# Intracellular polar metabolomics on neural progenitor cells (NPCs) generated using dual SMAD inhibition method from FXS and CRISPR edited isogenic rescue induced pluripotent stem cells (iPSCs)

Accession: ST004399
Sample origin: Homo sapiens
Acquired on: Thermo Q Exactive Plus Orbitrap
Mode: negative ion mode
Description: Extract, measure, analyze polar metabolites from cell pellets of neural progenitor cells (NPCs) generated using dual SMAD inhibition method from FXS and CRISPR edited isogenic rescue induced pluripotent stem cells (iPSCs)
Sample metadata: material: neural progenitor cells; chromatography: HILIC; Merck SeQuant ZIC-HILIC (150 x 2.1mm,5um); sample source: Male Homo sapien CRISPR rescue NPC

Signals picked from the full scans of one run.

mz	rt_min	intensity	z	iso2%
320.062	12.49	8.4e7	1	2
159.527	12.49	1.2e6	2	-
641.133	12.49	9.2e5	-	-
302.052	12.50	5.1e7	1	2
284.042	12.50	1.2e6	1	2
240.051	12.52	1.4e7	1	1
110.024	12.52	4.5e6	1	-
216.051	12.52	2.1e6	1	-
320.055	12.52	8.8e5	-	-
94.979	12.54	1.7e7	-	-
76.969	12.54	4.1e6	-	-
441.985	12.62	1.8e6	1	-
78.958	12.71	3.4e6	-	-
94.979	12.73	1.7e7	-	-
174.946	12.78	3.0e6	-	-
76.969	12.81	4.3e6	-	-
78.958	12.81	3.5e6	-	-
174.946	12.88	3.9e6	-	-
173.104	12.88	2.8e6	-	-
134.046	12.93	1.0e7	-	-
94.979	12.95	1.7e7	-	-
131.082	12.95	9.6e5	-	-
173.104	12.97	3.4e6	1	-
76.969	13.02	4.2e6	-	-
94.979	13.07	1.8e7	-	-
134.046	13.09	1.0e7	-	-
254.913	13.26	1.1e6	-	-
94.979	13.31	1.7e7	-	-
194.905	13.31	9.6e5	-	-
94.979	13.36	1.8e7	-	-
174.946	13.36	6.0e6	-	-
106.040	13.38	6.9e6	-	-
107.035	13.38	4.2e6	-	-
145.051	13.38	1.6e6	-	-
94.979	13.46	1.8e7	-	-
134.046	13.46	9.7e6	-	-
174.946	13.46	5.8e6	-	-
161.045	13.50	6.4e6	-	-
112.936	13.53	2.3e6	-	-
449.106	13.53	1.5e6	1	4
